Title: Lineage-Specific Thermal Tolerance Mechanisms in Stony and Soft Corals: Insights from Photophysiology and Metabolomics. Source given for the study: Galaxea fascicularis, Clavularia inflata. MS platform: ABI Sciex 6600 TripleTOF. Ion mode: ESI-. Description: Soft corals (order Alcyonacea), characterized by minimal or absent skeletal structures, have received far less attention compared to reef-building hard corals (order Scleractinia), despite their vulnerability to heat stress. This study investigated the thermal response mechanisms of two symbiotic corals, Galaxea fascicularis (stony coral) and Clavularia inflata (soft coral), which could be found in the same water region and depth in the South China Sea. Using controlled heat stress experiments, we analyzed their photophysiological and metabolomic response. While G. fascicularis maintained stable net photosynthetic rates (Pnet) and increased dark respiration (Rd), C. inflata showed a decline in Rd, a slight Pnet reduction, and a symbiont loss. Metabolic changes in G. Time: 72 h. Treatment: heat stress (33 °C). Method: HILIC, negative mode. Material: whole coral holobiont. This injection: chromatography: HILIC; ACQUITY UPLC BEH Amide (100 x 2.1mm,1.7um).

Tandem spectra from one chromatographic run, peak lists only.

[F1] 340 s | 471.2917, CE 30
ProductMz	I(rel)
89.025	51
118.054	132
135.023	94
172.112	160
471.289	1000

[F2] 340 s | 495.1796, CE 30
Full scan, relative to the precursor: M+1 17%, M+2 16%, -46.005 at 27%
ProductMz	I(rel)
224.106	31
465.176	154
495.178	1000

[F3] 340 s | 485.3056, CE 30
ProductMz	I(rel)
145.093	1000
186.125	113
441.269	174

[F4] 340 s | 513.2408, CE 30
ProductMz	I(rel)
59.015	154
166.084	129
341.139	185
344.228	558
398.154	200
398.175	1000
467.731	650

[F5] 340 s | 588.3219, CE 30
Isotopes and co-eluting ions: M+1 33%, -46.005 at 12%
ProductMz	I(rel)
61.994	6
149.047	59
215.120	12
588.313	1000

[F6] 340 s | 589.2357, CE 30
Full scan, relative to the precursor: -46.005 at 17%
ProductMz	I(rel)
475.195	47
589.241	1000

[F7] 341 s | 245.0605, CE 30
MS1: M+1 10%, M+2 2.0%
ProductMz	I(rel)
130.091	968
138.940	1000

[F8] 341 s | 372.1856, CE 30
ProductMz	I(rel)
187.113	227
258.148	1000

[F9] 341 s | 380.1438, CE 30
ProductMz	I(rel)
164.067	1000

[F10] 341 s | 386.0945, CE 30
ProductMz	I(rel)
59.012	76
61.989	1000

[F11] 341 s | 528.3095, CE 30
ProductMz	I(rel)
224.103	72
284.128	489
528.313	1000

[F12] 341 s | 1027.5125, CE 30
ProductMz	I(rel)
1027.481	709
1027.511	1000

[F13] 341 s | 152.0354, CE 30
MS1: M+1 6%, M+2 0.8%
ProductMz	I(rel)
109.017	1000

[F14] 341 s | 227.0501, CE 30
ProductMz	I(rel)
109.040	949
121.032	1000
121.037	400
128.036	411

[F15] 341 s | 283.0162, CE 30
ProductMz	I(rel)
59.014	1000
105.020	800
182.926	704
220.892	387

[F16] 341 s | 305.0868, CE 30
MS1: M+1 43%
ProductMz	I(rel)
225.058	1000

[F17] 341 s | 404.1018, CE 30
ProductMz	I(rel)
61.989	1000

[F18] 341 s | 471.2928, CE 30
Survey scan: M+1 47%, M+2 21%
ProductMz	I(rel)
59.015	275
471.287	1000

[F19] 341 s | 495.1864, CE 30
ProductMz	I(rel)
495.157	167
495.192	1000
495.258	333

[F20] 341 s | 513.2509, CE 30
ProductMz	I(rel)
398.160	220
513.251	1000

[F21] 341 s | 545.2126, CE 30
ProductMz	I(rel)
343.120	149
545.214	1000

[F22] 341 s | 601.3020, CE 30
ProductMz	I(rel)
601.286	667
601.333	667
601.362	1000

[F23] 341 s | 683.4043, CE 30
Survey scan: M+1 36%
ProductMz	I(rel)
683.378	71
683.416	1000

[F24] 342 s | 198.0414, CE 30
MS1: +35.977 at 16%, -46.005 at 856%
ProductMz	I(rel)
74.024	1000
99.010	694

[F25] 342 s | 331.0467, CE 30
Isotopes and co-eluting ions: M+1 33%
ProductMz	I(rel)
59.012	140
78.959	1000
157.064	496
171.001	795

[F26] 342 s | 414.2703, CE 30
ProductMz	I(rel)
59.015	15
130.091	135
144.117	47
242.192	61
370.270	38
370.286	38
384.181	39
414.270	1000

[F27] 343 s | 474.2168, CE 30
ProductMz	I(rel)
144.076	85
188.104	521
201.097	67
400.176	569
430.201	394
444.196	1000
444.216	750
474.218	310

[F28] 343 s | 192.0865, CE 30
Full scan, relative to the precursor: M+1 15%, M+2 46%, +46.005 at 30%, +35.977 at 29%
ProductMz	I(rel)
60.994	1000

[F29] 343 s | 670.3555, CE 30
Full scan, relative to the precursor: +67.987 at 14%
ProductMz	I(rel)
670.353	1000
670.376	125
670.398	125

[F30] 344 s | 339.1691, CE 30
ProductMz	I(rel)
109.041	88
127.050	95
249.994	1000

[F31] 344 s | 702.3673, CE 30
ProductMz	I(rel)
684.367	987
702.358	1000

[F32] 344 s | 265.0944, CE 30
ProductMz	I(rel)
59.015	475
96.959	1000
105.019	91

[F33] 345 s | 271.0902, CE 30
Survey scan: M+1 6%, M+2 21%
ProductMz	I(rel)
74.022	594
118.051	1000

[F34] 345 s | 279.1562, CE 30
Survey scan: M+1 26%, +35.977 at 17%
ProductMz	I(rel)
74.024	990
118.049	1000

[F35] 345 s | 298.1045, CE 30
ProductMz	I(rel)
74.022	180
74.030	288
93.042	121
95.065	163
118.051	1000
133.026	386
157.067	682

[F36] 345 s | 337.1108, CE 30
ProductMz	I(rel)
55.024	14
59.014	37
69.034	40
71.016	65
85.028	49
113.023	52
113.994	150
125.023	33
127.004	153
129.010	11
139.008	46
141.021	86
157.013	91
157.022	36
157.059	42
169.019	50
174.018	741
233.064	44
277.052	1000

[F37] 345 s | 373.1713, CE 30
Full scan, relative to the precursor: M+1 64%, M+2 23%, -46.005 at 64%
ProductMz	I(rel)
59.016	1000

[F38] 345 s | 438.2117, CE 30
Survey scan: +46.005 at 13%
ProductMz	I(rel)
173.088	140
258.180	171
323.186	95
377.204	155
438.206	1000

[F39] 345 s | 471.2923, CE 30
ProductMz	I(rel)
118.055	73
229.131	34
471.291	1000

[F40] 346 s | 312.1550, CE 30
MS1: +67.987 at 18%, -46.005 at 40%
ProductMz	I(rel)
74.025	517
114.057	171
118.052	1000
153.068	693
